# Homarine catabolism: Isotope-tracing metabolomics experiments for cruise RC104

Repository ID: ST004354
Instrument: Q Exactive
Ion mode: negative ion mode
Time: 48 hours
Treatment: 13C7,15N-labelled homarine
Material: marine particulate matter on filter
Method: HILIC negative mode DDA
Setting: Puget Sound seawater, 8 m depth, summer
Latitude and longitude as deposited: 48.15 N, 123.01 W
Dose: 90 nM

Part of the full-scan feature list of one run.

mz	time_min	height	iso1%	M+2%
134.8637	1.85	2.2e4	-	-
233.1177	1.85	1.8e4	-	-
435.1863	1.85	1.8e4	-	-
160.9532	1.85	1.8e4	-	-
159.0064	1.85	1.8e4	-	-
159.0836	1.85	1.6e4	-	-
329.2330	1.85	1.6e4	-	-
165.0183	1.85	1.6e4	-	-
214.0806	1.86	1.2e5	-	-
61.1149	1.86	1.1e5	-	-
365.1964	1.86	8.5e4	-	-
211.2787	1.86	5.6e4	-	-
212.8739	1.86	5.6e4	-	-
141.0909	1.86	3.0e4	-	-
251.1284	1.86	2.0e4	-	-
149.0960	1.86	1.7e4	-	-
407.2069	1.86	1.5e4	-	-
125.0959	1.86	1.5e4	-	-
193.5713	1.86	1.5e4	-	-
307.1548	1.86	1.4e4	-	-
187.0967	1.89	3.6e4	-	-
139.0752	1.89	3.1e4	-	-
393.2278	1.89	1.8e4	-	-
107.0367	1.89	1.7e4	-	-
335.1497	1.89	1.6e4	-	-
95.9154	1.91	5.2e4	-	-
121.0646	1.91	1.7e4	-	-
123.0802	1.91	1.6e4	-	-
323.1860	1.93	7.5e4	-	-
277.1553	1.93	3.8e4	-	-
170.1176	1.93	2.5e4	-	-
192.0617	1.93	1.9e4	-	-
213.1125	1.93	1.6e4	-	-
281.1602	1.93	1.4e4	-	-
243.1708	1.96	7.2e4	-	-
197.0810	1.96	5.1e4	-	-
171.0662	1.96	3.3e4	-	-
201.1488	1.96	2.8e4	-	-
327.2174	1.96	2.0e4	-	-
264.1577	1.96	1.6e4	-	-
137.0596	1.98	5.6e4	-	-
209.1175	1.98	4.5e4	-	-
253.1077	1.98	4.5e4	-	-
275.1649	1.98	3.4e4	-	-
167.0703	1.98	3.4e4	-	-
61.0156	1.98	2.3e4	-	-
239.1282	1.98	1.9e4	-	-
61.0263	1.98	1.5e4	-	-
134.8649	1.98	1.5e4	-	-
183.0113	2.00	1.1e5	-	-
335.2225	2.00	3.2e4	-	-
577.2495	2.00	1.8e4	-	-
61.0017	2.00	1.5e4	-	-
112.9843	2.03	3.6e4	-	-
211.2784	2.03	3.5e4	-	-
288.1212	2.03	3.4e4	-	-
325.2016	2.05	6.1e4	22	-
227.0920	2.05	4.7e4	-	-
81.0332	2.05	4.3e4	-	-
203.1283	2.05	3.3e4	-	-
237.1128	2.05	2.9e4	-	-
329.1238	2.05	2.5e4	-	-
237.1336	2.05	1.8e4	-	-
61.0201	2.05	1.3e4	-	-
61.0361	2.07	4.1e4	-	-
179.0340	2.07	2.9e4	-	-
227.1283	2.07	2.0e4	-	-
228.0909	2.07	1.7e4	-	-
113.0344	2.07	1.3e4	-	-
127.0386	2.09	3.8e4	-	-
281.1391	2.09	2.0e4	-	-
209.0814	2.09	1.6e4	-	-
152.0455	2.09	1.5e4	-	-
211.7863	2.09	1.4e4	-	-
114.9345	2.09	1.4e4	-	-
258.1708	2.09	1.3e4	-	-
145.0508	2.11	8.9e4	-	-
131.0351	2.11	7.3e4	-	-
145.0859	2.11	5.6e4	-	-
160.0506	2.11	5.4e4	-	-
117.0445	2.11	5.2e4	-	-
159.0667	2.11	4.8e4	-	-
171.0667	2.11	4.4e4	-	-
144.0556	2.11	3.5e4	-	-
177.0770	2.11	2.6e4	-	-
163.0754	2.11	2.5e4	-	-
119.0602	2.11	2.3e4	-	-
61.0365	2.11	1.8e4	-	-
188.9506	2.11	1.6e4	-	-
133.0396	2.11	1.6e4	-	-
197.1177	2.13	6.2e4	-	-
255.0866	2.13	2.6e4	-	-
217.0416	2.13	2.1e4	-	-
175.0966	2.13	1.9e4	-	-
231.1232	2.13	1.8e4	-	-
212.1241	2.13	1.4e4	-	-
179.0374	2.15	1.2e5	-	-
129.0545	2.15	5.4e4	-	-
105.0544	2.15	2.7e4	-	-
263.1398	2.15	2.6e4	-	-
117.0908	2.15	1.8e4	-	-
261.1275	2.15	1.7e4	-	-
137.0960	2.15	1.7e4	-	-
137.0232	2.18	8.0e4	-	-
125.0595	2.18	7.9e4	-	-
193.1073	2.18	4.7e4	-	-
180.0326	2.18	4.7e4	-	-
375.1291	2.18	3.2e4	-	-
193.0498	2.18	2.9e4	-	-
61.0134	2.18	1.8e4	-	-
141.0002	2.20	7.1e4	-	-
187.1331	2.20	4.5e4	-	-
212.1309	2.20	3.6e4	-	-
213.9631	2.20	3.4e4	-	-
207.1019	2.20	3.0e4	-	-
300.1925	2.20	2.2e4	-	-
401.2401	2.20	1.8e4	-	-
277.1289	2.20	1.6e4	-	-
236.1242	2.20	1.6e4	-	-
196.0244	2.20	1.4e4	-	-
229.1551	2.22	7.6e4	-	-
367.2121	2.22	6.0e4	28	-
121.0282	2.22	5.2e4	-	-
338.2446	2.22	1.7e4	-	-
61.1150	2.25	8.8e4	-	-
211.2790	2.25	4.4e4	-	-
212.8740	2.25	4.3e4	-	-
225.1125	2.25	2.6e4	-	-
61.0257	2.25	1.9e4	-	-
173.0069	2.25	1.8e4	-	-
92.0203	2.27	4.8e4	-	-
138.0184	2.27	3.4e4	-	-
123.0803	2.27	2.3e4	-	-
330.2030	2.27	2.1e4	-	-
153.0546	2.27	1.6e4	-	-
224.9845	2.30	6.0e4	-	-
164.0342	2.30	3.2e4	-	-
193.1073	2.30	2.8e4	-	-
189.1122	2.30	2.4e4	-	-
299.1859	2.30	2.1e4	-	-
360.2387	2.30	2.0e4	-	-
305.1238	2.32	4.5e4	-	-
61.0166	2.32	3.5e4	-	-
190.0612	2.32	3.3e4	-	-
212.0184	2.32	3.2e4	-	-
301.2016	2.32	2.9e4	-	-
241.0712	2.32	1.6e4	-	-
259.1183	2.32	1.6e4	-	-
163.0390	2.32	1.4e4	-	-
181.9907	2.32	1.4e4	-	-
225.1602	2.34	8.8e4	-	-
74.9894	2.34	5.3e4	-	-
93.0000	2.34	4.9e4	-	-
117.0445	2.34	3.6e4	-	-
172.0145	2.34	2.9e4	-	-
142.0988	2.34	2.2e4	-	-
107.0489	2.34	1.7e4	-	-
379.1152	2.34	1.6e4	-	-
134.0058	2.34	1.5e4	-	-
133.9435	2.34	1.3e4	-	-
181.0861	2.37	1.0e5	-	-
297.1703	2.37	9.2e4	-	-
113.0595	2.37	6.4e4	-	-
546.2564	2.37	5.6e4	-	-
149.0961	2.37	5.3e4	-	-
215.0824	2.37	5.1e4	-	-
215.1097	2.37	4.5e4	-	-
381.1914	2.37	3.7e4	-	-
203.0915	2.37	3.4e4	-	-
165.0911	2.37	3.2e4	-	-
215.1395	2.37	2.9e4	-	-
133.0647	2.37	2.1e4	-	-
223.0968	2.37	2.0e4	-	-
357.2137	2.37	1.7e4	-	-
110.0234	2.37	1.4e4	-	-
364.1874	2.37	1.3e4	-	-
199.0605	2.39	1.1e5	-	-
245.1026	2.39	9.6e4	-	-
217.1074	2.39	9.5e4	-	-
151.0389	2.39	9.3e4	-	-
169.0860	2.39	9.2e4	-	-
185.0810	2.39	9.0e4	-	-
187.0603	2.39	7.4e4	-	-
171.0651	2.39	6.1e4	-	-
201.1124	2.39	5.5e4	-	-
109.0646	2.39	5.4e4	-	-
316.1253	2.39	5.1e4	-	-
291.1599	2.39	4.9e4	-	-
183.0653	2.39	4.6e4	-	-
187.0967	2.39	4.5e4	-	-
383.2071	2.39	4.4e4	-	-
201.0759	2.39	4.1e4	-	-
293.1505	2.39	4.1e4	-	-
127.0388	2.39	4.1e4	-	-
199.0968	2.39	4.0e4	-	-
139.0753	2.39	4.0e4	-	-
115.0387	2.39	4.0e4	-	-
141.0545	2.39	3.9e4	-	-
147.0552	2.39	3.9e4	-	-
355.1758	2.39	3.8e4	-	-
